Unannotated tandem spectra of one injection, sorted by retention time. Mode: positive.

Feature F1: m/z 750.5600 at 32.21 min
422.997=0.18,479.149=0.26,494.407=0.18,578.386=0.18,618.567=0.32,619.777=0.22,620.594=0.53,661.517=0.20,663.715=0.21,665.240=0.56,676.059=0.18,689.741=0.61,690.611=0.81,691.668=0.31,692.487=0.58,693.558=0.20,704.633=0.18,714.484=0.30,715.462=0.33,732.043=1.00,732.807=0.99,733.535=0.54

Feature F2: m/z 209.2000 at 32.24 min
100.132=0.01,149.024=1.00,151.144=0.01,167.030=0.53,189.877=0.04,191.031=0.92

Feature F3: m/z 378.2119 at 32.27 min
93.950=0.05,97.065=0.09,123.079=0.11,224.101=0.05,235.064=0.20,236.068=0.32,247.995=0.07,261.044=0.42,262.048=0.75,276.008=0.06,279.054=0.59,280.057=1.00,297.065=0.08,298.069=0.14,298.729=0.05,299.152=0.05,326.299=0.06,360.104=0.06,360.205=0.13,360.266=0.11

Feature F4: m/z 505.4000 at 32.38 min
109.101=0.83,121.100=0.84,123.080=0.92,137.162=0.71,197.080=0.81,257.945=0.73,271.219=0.63,299.715=0.67,329.243=0.80,399.297=0.71,417.329=0.75,422.811=0.72,445.257=1.00,473.905=0.65

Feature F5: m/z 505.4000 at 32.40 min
122.981=0.04,193.213=0.05,277.139=0.05,291.277=0.04,331.209=0.05,335.267=0.05,375.149=0.09,403.467=0.05,417.281=0.12,420.451=0.07,421.251=0.05,431.251=0.05,443.326=0.05,445.183=0.37,446.364=0.06,447.241=0.18,461.230=0.21,469.279=0.06,475.322=0.05,487.277=1.00,488.339=0.31,496.909=0.13

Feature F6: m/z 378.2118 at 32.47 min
99.126=0.18,101.077=0.08,113.087=0.19,115.118=0.14,123.082=0.13,157.110=0.09,231.139=0.07,248.202=0.09,293.116=0.10,304.268=0.09,315.376=0.10,318.078=0.49,319.180=0.11,320.196=0.13,321.297=0.07,322.052=0.08,333.705=0.07,342.277=0.10,343.234=0.17,359.352=0.11,360.321=1.00,361.295=0.34

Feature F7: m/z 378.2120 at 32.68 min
92.109=0.06,98.974=0.06,99.044=0.08,122.110=0.05,136.871=0.06,235.065=0.26,236.068=0.26,254.078=0.16,261.044=0.44,262.047=0.77,274.986=0.05,279.054=0.59,280.058=1.00,298.070=0.16,316.094=0.06,318.212=0.10,352.104=0.06,360.263=0.08

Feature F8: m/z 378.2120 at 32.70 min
99.031=0.21,101.087=0.15,111.115=0.08,115.129=0.11,123.014=0.15,139.123=0.07,141.184=0.09,157.200=0.16,196.212=0.07,221.162=0.07,248.200=0.20,262.132=0.14,289.310=0.12,290.327=0.08,293.028=0.08,318.214=0.19,319.150=0.12,320.167=0.11,334.162=0.10,343.274=0.08,360.129=1.00,361.100=0.65

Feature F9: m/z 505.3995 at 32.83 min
329.318=0.11,333.184=0.08,371.051=0.07,375.170=0.10,402.949=0.10,413.349=0.08,417.289=0.26,420.117=0.07,421.123=0.08,423.156=0.09,431.137=0.11,443.431=0.08,444.272=0.08,445.243=0.41,447.200=0.34,461.202=0.20,469.381=0.19,486.733=0.13,487.383=1.00,488.319=0.40,496.942=0.19,497.572=0.08

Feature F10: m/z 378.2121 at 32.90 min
95.063=0.12,97.111=0.13,98.979=0.23,111.090=0.12,113.148=0.15,115.126=0.23,137.010=0.17,141.036=0.19,248.227=0.19,262.079=0.20,290.205=0.16,293.150=0.12,300.117=0.11,318.194=0.50,319.190=0.15,320.191=0.18,334.297=0.14,335.967=0.12,342.151=0.11,343.265=0.16,360.216=1.00,361.305=0.58

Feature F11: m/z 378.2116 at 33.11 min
97.096=0.16,99.055=0.29,101.106=0.21,111.145=0.10,113.049=0.22,115.125=0.22,123.099=0.10,141.185=0.11,157.172=0.08,195.214=0.08,248.210=0.19,261.204=0.10,262.164=0.10,290.298=0.14,293.030=0.09,318.164=0.26,319.174=0.16,343.203=0.17,346.256=0.14,359.303=0.19,360.250=1.00,361.263=0.53

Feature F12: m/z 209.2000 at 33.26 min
139.150=0.03,149.041=1.00,167.040=0.48,182.233=0.07,191.044=0.86

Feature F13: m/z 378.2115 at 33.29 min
90.942=0.05,91.955=0.06,123.081=0.10,171.031=0.05,224.836=0.06,235.064=0.21,236.068=0.39,253.073=0.06,261.044=0.42,262.047=0.73,279.055=0.62,280.057=1.00,297.065=0.08,298.067=0.10,360.264=0.12

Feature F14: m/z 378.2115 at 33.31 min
97.123=0.27,99.114=0.26,101.122=0.16,113.025=0.25,115.064=0.27,123.053=0.25,141.108=0.14,248.233=0.36,261.114=0.16,276.176=0.13,290.228=0.22,293.121=0.13,316.263=0.17,317.142=0.14,318.147=0.63,320.214=0.38,332.179=0.16,336.335=0.14,343.154=0.24,359.407=0.29,360.409=1.00,361.170=0.66

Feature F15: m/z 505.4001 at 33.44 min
283.153=0.06,329.316=0.08,347.313=0.06,349.232=0.06,375.341=0.10,377.381=0.10,389.250=0.06,391.254=0.08,393.148=0.06,417.221=0.14,423.240=0.06,433.455=0.07,445.343=0.44,447.247=0.31,459.379=0.12,461.320=0.10,469.236=0.11,470.255=0.07,487.360=1.00,488.349=0.31,496.345=0.16,497.067=0.17

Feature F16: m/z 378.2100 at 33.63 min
96.111=0.06,99.044=0.10,235.065=0.18,236.068=0.21,251.872=0.06,261.044=0.52,262.047=0.81,264.901=0.08,279.054=0.60,280.057=1.00,289.252=0.08,298.068=0.10,318.024=0.07,359.257=0.07,360.199=0.07,360.254=0.07

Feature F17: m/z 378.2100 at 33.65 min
97.120=0.17,99.091=0.33,101.112=0.13,111.132=0.16,115.136=0.19,123.101=0.13,137.016=0.19,141.131=0.17,157.158=0.16,248.175=0.33,262.123=0.15,278.240=0.11,281.184=0.11,316.149=0.11,318.146=0.45,319.142=0.19,332.227=0.12,334.298=0.11,342.272=0.16,350.116=0.11,360.245=1.00,361.226=0.96

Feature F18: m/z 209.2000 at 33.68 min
139.077=0.04,149.068=0.97,151.105=0.01,166.183=0.01,167.035=0.54,168.012=0.02,191.027=1.00

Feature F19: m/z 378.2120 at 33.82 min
98.975=0.08,99.044=0.08,100.094=0.05,123.081=0.08,133.915=0.05,161.149=0.06,213.794=0.05,226.260=0.05,235.065=0.30,236.068=0.33,251.093=0.06,254.081=0.08,261.043=0.41,262.047=0.73,279.054=0.53,280.058=1.00,297.069=0.11,298.067=0.18,318.207=0.08,318.658=0.06,360.265=0.06

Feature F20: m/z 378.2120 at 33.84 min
97.104=0.35,111.134=0.14,113.012=0.17,115.066=0.18,123.072=0.10,141.084=0.10,156.888=0.12,195.119=0.10,221.214=0.11,248.132=0.16,261.079=0.14,262.025=0.13,289.360=0.11,318.193=0.23,319.256=0.16,320.185=0.15,334.402=0.13,342.219=0.17,343.218=0.15,359.338=0.13,360.253=1.00,361.134=0.49

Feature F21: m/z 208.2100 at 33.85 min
147.037=0.06,148.846=0.15,150.163=0.24,166.047=0.12,167.010=0.80,180.090=0.60,190.201=1.00,191.183=0.30

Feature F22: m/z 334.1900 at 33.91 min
95.085=0.29,97.064=0.54,104.992=1.00,112.888=0.27,115.075=0.56,123.080=0.37,209.195=0.35,215.127=0.53,275.950=0.32,315.195=0.31,316.193=0.73,316.227=0.41

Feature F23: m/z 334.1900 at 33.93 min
96.983=0.17,115.119=0.29,123.143=0.12,149.131=0.14,154.190=0.10,165.094=0.14,169.017=0.10,171.185=0.38,204.247=0.16,205.257=0.10,215.205=0.09,229.221=0.11,271.300=0.12,274.208=0.43,276.218=0.15,288.331=0.13,290.018=0.20,292.167=0.16,298.082=0.17,299.318=0.18,316.143=0.73,317.260=1.00

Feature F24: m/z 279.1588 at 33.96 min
149.024=1.00,279.157=0.10

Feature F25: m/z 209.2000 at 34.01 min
139.179=0.04,149.048=1.00,151.171=0.02,163.000=0.01,167.082=0.50,168.056=0.01,181.138=0.02,182.210=0.06,191.036=0.78

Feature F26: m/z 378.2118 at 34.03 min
92.055=0.05,97.064=0.08,101.060=0.06,123.080=0.07,135.004=0.07,145.093=0.06,156.955=0.06,208.143=0.06,228.158=0.05,235.065=0.25,236.068=0.23,254.078=0.06,261.044=0.40,262.047=0.67,272.052=0.06,279.054=0.59,280.057=1.00,298.067=0.10,318.210=0.09,360.110=0.06,360.175=0.06,360.256=0.07

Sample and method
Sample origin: Homo sapiens
Instrument: LTQ Orbitrap Velos
Sample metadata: material: hepatocarcinoma cell line cells; treatment: Ebola virus infection; method: lipidomics LC-MS/MS positive mode, LTQ Orbitrap Velos; extract: chloroform/methanol lipid phase (MPLEx); time: 8 h
Study: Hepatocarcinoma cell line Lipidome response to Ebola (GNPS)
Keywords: omics, lipidomics, Ebola
Accession: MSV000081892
